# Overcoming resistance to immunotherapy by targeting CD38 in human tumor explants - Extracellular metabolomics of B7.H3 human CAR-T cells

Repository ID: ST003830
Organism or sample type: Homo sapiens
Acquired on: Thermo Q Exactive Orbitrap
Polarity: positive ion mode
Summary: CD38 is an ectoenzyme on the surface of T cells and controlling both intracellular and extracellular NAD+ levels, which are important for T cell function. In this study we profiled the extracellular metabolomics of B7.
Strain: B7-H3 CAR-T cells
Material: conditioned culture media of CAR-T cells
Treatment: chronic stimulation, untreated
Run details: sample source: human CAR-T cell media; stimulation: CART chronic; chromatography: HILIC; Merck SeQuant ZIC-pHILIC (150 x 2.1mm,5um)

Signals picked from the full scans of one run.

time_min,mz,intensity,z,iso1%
9.50,104.107,1.0e7,-,-
9.50,90.055,6.4e6,1,4
9.50,104.071,3.7e6,-,-
9.56,263.087,4.4e6,1,10
9.59,227.114,4.5e7,1,10
9.59,104.071,6.6e6,1,5
9.63,203.114,3.6e7,1,7
9.67,114.091,4.7e6,-,-
9.69,162.076,7.2e7,1,6
9.69,106.050,4.8e7,-,-
9.69,132.102,1.7e7,-,-
9.69,144.066,1.3e7,1,7
9.69,180.087,9.0e6,1,8
9.69,132.066,4.5e6,-,-
9.73,106.050,8.9e7,1,4
9.75,118.061,1.2e7,1,4
9.77,212.095,5.2e7,1,8
9.77,247.140,1.2e7,1,9
9.77,76.039,1.1e7,1,2
9.77,175.071,7.3e6,1,7
9.77,88.039,6.5e6,-,-
9.77,125.071,5.6e6,1,7
9.77,83.060,4.7e6,-,-
9.81,242.077,6.6e7,1,10
9.81,84.044,2.8e7,-,-
9.81,291.119,5.2e6,1,15
9.84,131.053,9.5e6,1,3
9.84,148.054,4.4e6,-,-
9.86,130.050,1.9e8,1,5
9.86,102.055,2.5e7,1,5
9.86,164.074,4.7e6,1,8
9.88,148.061,6.0e8,1,0
9.88,184.073,7.0e7,1,5
9.88,149.064,3.4e7,1,2
9.88,154.074,1.3e7,-,-
9.90,176.103,9.1e7,1,6
9.90,159.077,7.8e7,1,6
9.90,84.044,2.7e7,1,5
9.90,198.085,9.4e6,1,7
9.90,113.071,5.5e6,1,7
9.98,104.107,9.2e6,-,-
10.04,134.045,6.1e7,1,5
10.04,144.066,4.9e6,-,-
10.06,88.039,9.6e6,1,3
10.06,220.082,8.8e6,1,9
10.06,199.044,8.1e6,1,5
10.06,116.034,4.1e6,-,-
10.13,166.071,1.4e8,-,-
10.15,277.151,1.8e7,1,11
10.17,273.119,4.2e6,1,9
10.25,310.113,8.3e6,1,13
10.31,276.119,2.9e7,1,13
10.31,120.066,7.9e6,1,5
10.32,166.071,2.5e8,1,6
10.36,205.082,4.0e6,1,10
10.40,176.067,4.3e6,1,5
10.50,230.066,1.0e7,1,10
10.52,275.087,4.5e6,1,11
10.54,155.082,4.5e6,-,-
10.56,263.013,2.0e7,1,5
10.57,235.093,3.9e6,1,9
10.59,241.031,3.0e8,1,6
10.61,249.045,6.6e6,1,3
10.65,260.076,4.8e6,1,11
10.73,314.108,5.3e6,1,12
10.75,416.861,7.4e6,1,5
10.79,128.034,1.8e7,1,5
10.79,247.140,1.0e7,1,10
10.81,172.024,5.1e6,1,6
10.81,218.125,3.8e6,1,8
11.09,337.172,7.5e8,1,13
11.09,319.161,1.2e7,1,14
11.09,441.146,9.9e6,1,18
11.09,335.156,5.6e6,1,15
11.11,146.081,4.1e6,-,-
11.11,128.071,4.1e6,-,-
11.19,128.071,4.3e6,-,-
11.21,175.144,2.4e7,1,9
11.29,118.086,4.4e6,-,-
11.29,146.081,3.9e6,-,-
11.29,291.130,3.7e6,1,9
11.33,203.150,7.9e7,1,8
11.33,233.124,2.3e7,1,9
11.46,430.099,6.9e6,1,12
11.48,156.077,5.8e6,-,-
11.54,277.103,8.0e6,1,12
11.56,370.074,6.4e6,1,12
11.58,442.147,5.7e6,1,21
11.60,177.087,7.0e6,1,7
11.64,304.161,1.4e7,1,12
11.71,205.155,5.5e6,1,9
11.79,309.166,2.2e7,1,12
12.13,189.160,1.2e7,1,10
12.50,116.071,7.1e7,1,6
12.50,133.097,6.7e7,1,6
12.52,115.087,2.1e7,1,5
12.70,101.071,1.0e7,-,-
12.82,161.129,2.3e7,1,8
12.89,101.071,1.5e7,1,5
12.93,101.071,1.5e7,1,5
